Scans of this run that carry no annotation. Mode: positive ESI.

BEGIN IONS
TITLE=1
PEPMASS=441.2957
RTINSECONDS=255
110.0679 999
129.0998 959
143.0779 710
169.1296 441
183.1436 498
185.1586 562
187.1026 560
201.1189 954
213.0812 815
226.1488 686
END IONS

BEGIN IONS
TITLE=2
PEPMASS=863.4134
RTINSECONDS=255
173.0853 133
173.1207 999
183.1410 221
201.1144 682
211.1329 164
243.0972 220
272.1475 427
325.1734 207
373.1916 258
453.2250 142
END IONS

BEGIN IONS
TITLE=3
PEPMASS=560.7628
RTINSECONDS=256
102.0502 301
120.0755 999
129.0962 445
132.0957 371
157.1248 253
203.1304 551
226.1096 242
226.1437 271
268.1304 387
427.1595 229
END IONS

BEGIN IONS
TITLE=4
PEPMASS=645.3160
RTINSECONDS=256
110.0654 436
120.0754 999
129.0968 513
136.0690 557
155.0749 377
169.1251 498
175.1116 403
217.1236 767
242.1026 702
361.1691 466
END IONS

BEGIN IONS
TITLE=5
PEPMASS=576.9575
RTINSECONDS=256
120.0740 407
129.0961 999
136.0695 410
173.1214 324
185.0818 337
187.0962 471
201.1141 323
212.0948 533
283.1629 337
426.1792 346
END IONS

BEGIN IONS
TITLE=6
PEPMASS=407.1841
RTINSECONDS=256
110.0683 233
120.0742 999
129.0954 167
130.0573 186
147.1064 165
155.0761 305
159.0897 239
162.0810 196
300.9671 191
351.1884 235
END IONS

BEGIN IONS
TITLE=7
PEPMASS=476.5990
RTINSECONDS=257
129.0994 999
157.0929 510
167.0777 286
173.1246 503
185.0867 657
201.1201 251
258.1410 528
276.1484 225
298.1703 208
404.2394 405
END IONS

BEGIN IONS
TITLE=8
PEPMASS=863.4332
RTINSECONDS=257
173.1238 999
183.1441 333
201.1188 825
258.1003 254
259.0872 317
272.1546 339
325.1794 301
342.2067 251
373.2013 396
453.2378 259
END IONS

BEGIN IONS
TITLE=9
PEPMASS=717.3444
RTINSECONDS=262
110.0698 702
120.0798 999
129.1031 459
177.1005 659
205.0960 470
262.1176 588
354.1403 298
372.1483 588
471.2130 308
712.3528 296
END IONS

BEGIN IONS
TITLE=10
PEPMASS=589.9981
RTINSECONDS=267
120.0775 402
129.1004 999
130.0841 411
173.1246 342
189.0846 439
201.1196 460
213.0826 781
226.1523 474
229.1144 367
325.2118 353
END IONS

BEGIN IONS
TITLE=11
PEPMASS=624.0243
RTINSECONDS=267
477.9838 41
539.9991 101
622.0222 999
END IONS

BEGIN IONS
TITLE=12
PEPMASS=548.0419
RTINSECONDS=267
110.0688 999
120.0788 373
129.1011 275
169.0936 280
173.1230 330
187.1410 366
201.1190 323
209.0999 308
215.1357 300
280.1355 271
END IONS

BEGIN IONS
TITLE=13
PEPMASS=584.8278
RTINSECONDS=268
129.1015 652
141.0977 507
155.0788 739
169.0954 999
169.1322 595
173.0884 361
175.1163 349
199.1020 400
355.1528 377
558.0053 671
END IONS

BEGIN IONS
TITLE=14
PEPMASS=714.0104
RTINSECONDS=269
120.0787 999
129.0995 653
175.1166 329
213.0839 557
217.0793 353
226.1508 485
249.1184 827
277.1163 406
332.1042 519
346.1316 338
END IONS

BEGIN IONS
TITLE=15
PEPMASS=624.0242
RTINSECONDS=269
477.9820 47
539.9987 109
558.0082 42
622.0222 999
END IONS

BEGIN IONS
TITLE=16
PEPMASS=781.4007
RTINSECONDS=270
129.1019 615
130.0493 786
147.0751 918
173.0935 833
214.1196 605
226.1157 807
285.1588 841
356.1920 704
427.2294 999
498.2669 639
END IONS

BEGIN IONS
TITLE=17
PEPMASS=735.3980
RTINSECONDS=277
110.0693 575
129.1015 410
136.0744 445
141.1014 999
169.0968 599
169.1355 437
182.0773 457
198.0849 407
211.1432 415
213.0879 425
END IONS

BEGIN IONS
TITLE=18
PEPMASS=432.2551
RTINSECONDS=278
129.1013 999
136.0761 329
183.1483 769
211.1425 418
256.1647 306
267.1140 749
268.1161 351
292.1679 317
342.2391 429
373.2245 328
END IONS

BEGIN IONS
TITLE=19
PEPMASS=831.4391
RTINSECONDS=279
120.0801 287
129.1014 376
159.0746 240
199.1035 235
213.0844 223
244.1624 474
391.2369 275
731.3830 999
731.8839 640
732.3769 260
END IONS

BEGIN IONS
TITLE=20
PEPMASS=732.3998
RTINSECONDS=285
110.0716 364
120.0794 380
129.1013 778
159.0883 320
197.1259 437
213.0842 357
215.1394 400
217.1332 999
243.1338 395
245.1266 585
END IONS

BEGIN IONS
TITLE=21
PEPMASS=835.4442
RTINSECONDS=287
110.0695 487
120.0789 763
129.1011 999
131.0834 380
183.1162 348
185.1640 610
199.1045 428
216.0957 512
341.2159 560
835.4450 512
END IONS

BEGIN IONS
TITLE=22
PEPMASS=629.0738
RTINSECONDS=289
102.0537 381
120.0800 469
129.1002 999
136.0770 467
155.0795 377
159.0894 474
185.1625 413
187.0699 422
201.1222 377
213.0855 392
END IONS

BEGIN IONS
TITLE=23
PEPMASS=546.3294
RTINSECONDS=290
120.0814 246
129.1010 999
130.0506 190
130.1060 169
132.0828 142
136.0790 163
213.0862 167
242.1874 188
260.1950 592
546.3259 154
END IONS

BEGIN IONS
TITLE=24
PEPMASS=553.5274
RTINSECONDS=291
110.0713 432
120.0798 281
127.0872 411
129.1009 646
155.0801 741
158.1003 462
183.1494 375
203.1200 999
267.1096 255
330.1355 264
END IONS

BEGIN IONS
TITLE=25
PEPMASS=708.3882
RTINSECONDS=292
110.0682 287
120.0795 999
129.1010 418
155.0839 303
198.0842 227
213.0856 373
219.1479 320
227.1037 220
258.1031 239
261.1586 226
END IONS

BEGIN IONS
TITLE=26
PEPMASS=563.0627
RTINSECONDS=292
110.0718 375
120.0795 488
129.1010 999
159.0900 258
160.0905 217
171.1118 310
185.0917 364
199.1056 270
240.1347 257
560.3082 407
END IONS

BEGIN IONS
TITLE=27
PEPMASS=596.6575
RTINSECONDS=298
104.0522 150
129.1017 256
157.0972 145
173.1273 165
183.1117 229
185.0915 265
201.1228 999
229.1168 359
300.1542 148
404.2493 196
END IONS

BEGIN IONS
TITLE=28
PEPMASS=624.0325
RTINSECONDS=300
477.9877 46
540.0047 111
622.0290 999
END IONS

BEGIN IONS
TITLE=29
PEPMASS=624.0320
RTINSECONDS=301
477.9872 59
540.0049 115
622.0291 999
END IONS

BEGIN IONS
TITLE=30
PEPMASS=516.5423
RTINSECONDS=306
129.1053 417
136.0737 999
170.0571 260
185.1271 265
194.1006 240
201.1239 347
237.1251 427
240.1387 262
258.1425 431
490.2510 253
END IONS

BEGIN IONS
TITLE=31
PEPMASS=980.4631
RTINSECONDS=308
129.0998 355
260.0859 902
283.1762 753
331.1219 469
374.1685 348
384.1513 537
402.1600 999
515.2453 521
539.3298 437
702.3809 266
END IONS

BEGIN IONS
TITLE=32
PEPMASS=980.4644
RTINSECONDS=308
129.1012 671
258.1079 395
260.0860 999
283.1754 987
384.1504 437
402.1594 863
515.2473 564
516.2440 434
539.3257 417
959.4442 362
END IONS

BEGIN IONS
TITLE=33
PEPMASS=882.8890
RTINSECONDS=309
129.1011 380
158.0431 212
231.0601 286
273.0701 371
388.0993 946
473.1849 480
501.1815 825
572.2167 999
643.2552 568
756.3331 255
END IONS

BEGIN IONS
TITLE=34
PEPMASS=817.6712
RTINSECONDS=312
110.0693 513
120.0793 619
129.1018 854
143.1181 999
171.1116 787
212.1005 587
227.1032 608
237.1339 675
286.1362 938
287.1389 492
END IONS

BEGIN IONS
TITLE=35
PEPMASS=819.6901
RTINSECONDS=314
110.0715 521
129.1025 999
155.0815 500
159.0902 489
166.0618 489
171.1083 552
186.1234 580
209.1390 566
226.1601 594
772.4224 717
END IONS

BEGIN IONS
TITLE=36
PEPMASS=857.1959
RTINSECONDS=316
104.0553 406
129.1062 999
187.1491 547
201.1286 383
215.1443 397
260.1142 925
300.1286 331
373.2002 388
401.1797 332
725.9492 302
END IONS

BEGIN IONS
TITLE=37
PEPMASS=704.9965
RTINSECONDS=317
102.0572 227
104.0560 231
129.1056 999
136.0782 434
149.0789 346
187.1498 372
201.1290 326
215.1456 279
260.1141 637
373.1989 252
END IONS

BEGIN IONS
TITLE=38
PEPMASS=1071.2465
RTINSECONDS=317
104.0554 184
129.1057 282
149.0786 321
187.1499 331
215.1464 300
229.1246 162
260.1137 999
344.1915 187
373.2018 347
520.2769 169
END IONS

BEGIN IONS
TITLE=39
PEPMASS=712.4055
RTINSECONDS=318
110.0750 209
129.1064 999
136.0801 277
149.0782 197
186.1288 207
187.1503 310
240.1043 266
258.1165 269
260.1134 459
357.1880 224
END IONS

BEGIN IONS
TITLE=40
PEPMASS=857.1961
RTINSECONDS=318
129.1061 903
136.0801 290
187.1498 584
201.1298 301
215.1451 354
260.1138 999
300.1286 291
373.2015 336
401.1791 267
725.9462 279
END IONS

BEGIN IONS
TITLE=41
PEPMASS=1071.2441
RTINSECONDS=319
104.0556 268
129.1066 471
149.0780 295
187.1504 380
201.1293 364
215.1460 218
260.1138 999
261.1158 282
300.1265 241
373.2024 462
END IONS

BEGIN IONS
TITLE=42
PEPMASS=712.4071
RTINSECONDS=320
102.0588 172
110.0752 188
120.0850 422
129.1071 999
136.0809 313
159.0970 168
187.1509 215
201.1315 143
240.1062 222
260.1156 279
END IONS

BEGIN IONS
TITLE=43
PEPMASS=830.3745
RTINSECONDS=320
102.0584 170
120.0848 541
129.1070 999
136.0809 339
159.0977 259
173.1348 170
233.1734 210
240.1068 326
258.1178 140
358.1668 213
END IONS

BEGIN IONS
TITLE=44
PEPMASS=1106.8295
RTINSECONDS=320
120.0851 147
129.0710 214
129.1068 999
136.0800 188
159.0955 210
240.1062 498
258.1168 281
261.1691 162
329.1569 478
458.2050 191
END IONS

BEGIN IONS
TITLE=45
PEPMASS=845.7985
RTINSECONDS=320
104.0565 244
120.0859 372
129.1074 999
136.0804 398
183.1201 238
187.1510 292
215.1468 345
260.1167 688
373.2036 236
401.1839 263
END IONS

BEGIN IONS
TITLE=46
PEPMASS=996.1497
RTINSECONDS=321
110.0750 191
120.0842 299
129.0687 167
129.1070 999
136.0814 166
159.0979 176
226.1276 172
240.1062 498
258.1190 282
329.1588 420
END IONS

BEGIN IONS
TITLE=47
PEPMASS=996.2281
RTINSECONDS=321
120.0834 182
129.0691 153
129.1053 999
130.1060 98
136.0798 132
240.1026 322
258.1138 191
329.1525 130
458.1977 104
480.2895 100
END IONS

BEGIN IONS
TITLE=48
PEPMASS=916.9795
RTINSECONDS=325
120.0824 206
129.1016 500
136.0765 348
185.1638 710
186.1233 235
213.1579 999
214.1607 201
227.0996 420
326.2404 218
581.2876 198
END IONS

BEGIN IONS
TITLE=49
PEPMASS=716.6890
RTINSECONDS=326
110.0709 477
120.0816 499
129.1016 999
136.0773 575
160.0775 261
187.1437 252
243.1327 299
244.0932 339
260.1049 422
373.1971 270
END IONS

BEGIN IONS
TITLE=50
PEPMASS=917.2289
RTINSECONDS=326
110.0712 315
120.0793 312
129.1019 866
130.0637 285
136.0747 999
159.0897 554
185.1659 477
200.1014 282
213.1607 333
312.1561 302
END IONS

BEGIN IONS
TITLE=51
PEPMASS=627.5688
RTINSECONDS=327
102.0574 253
129.1020 442
201.1196 335
267.1080 249
312.1531 206
346.1104 255
542.0224 275
624.0301 999
625.0388 522
625.1062 228
END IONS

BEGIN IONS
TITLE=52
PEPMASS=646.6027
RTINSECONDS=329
102.0589 318
110.0763 624
120.0857 484
129.1076 283
136.0812 999
248.1710 561
266.1375 261
337.2120 283
446.2792 482
622.3221 318
END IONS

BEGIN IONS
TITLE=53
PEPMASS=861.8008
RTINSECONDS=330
110.0759 889
120.0858 474
129.1073 746
136.0806 597
181.1137 398
248.1710 558
337.2125 561
436.2478 629
446.2778 999
861.8071 485
END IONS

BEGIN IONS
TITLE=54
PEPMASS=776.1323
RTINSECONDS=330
110.0757 297
129.1074 342
130.0696 172
136.0815 999
159.0987 358
169.1409 147
183.1563 164
226.1636 153
235.1508 191
312.1678 135
END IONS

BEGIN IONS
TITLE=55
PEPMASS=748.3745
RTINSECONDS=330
110.0768 226
129.1068 578
130.0711 268
132.0856 208
136.0816 999
159.0982 549
169.1396 283
185.1711 208
201.1313 213
251.1144 225
END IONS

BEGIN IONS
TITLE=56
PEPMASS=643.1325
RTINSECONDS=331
110.0813 753
120.0922 684
129.1153 385
136.0882 999
248.1834 660
266.1482 440
337.2318 340
365.2278 367
372.2147 336
446.3022 741
END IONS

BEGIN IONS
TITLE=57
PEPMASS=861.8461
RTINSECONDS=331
110.0821 999
129.1147 804
136.0905 684
183.1656 588
248.1840 679
337.2296 659
365.2307 652
436.2683 669
446.3014 952
447.3076 593
END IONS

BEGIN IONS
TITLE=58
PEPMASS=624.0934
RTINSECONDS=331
478.0352 47
540.0579 126
558.0698 40
622.0905 999
END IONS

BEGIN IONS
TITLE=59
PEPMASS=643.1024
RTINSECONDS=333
110.0767 962
120.0865 800
129.1086 362
136.0824 999
147.1202 534
209.1122 372
248.1717 792
436.2532 347
446.2823 863
608.3095 376
END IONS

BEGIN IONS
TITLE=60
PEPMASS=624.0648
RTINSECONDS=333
478.0136 47
540.0326 108
622.0620 999
END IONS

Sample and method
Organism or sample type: Homo sapiens
Acquired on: maXis
Preparation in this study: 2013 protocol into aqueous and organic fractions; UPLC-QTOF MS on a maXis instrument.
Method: aqueous extract, maXis
Material: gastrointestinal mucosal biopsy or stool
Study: Human dataset
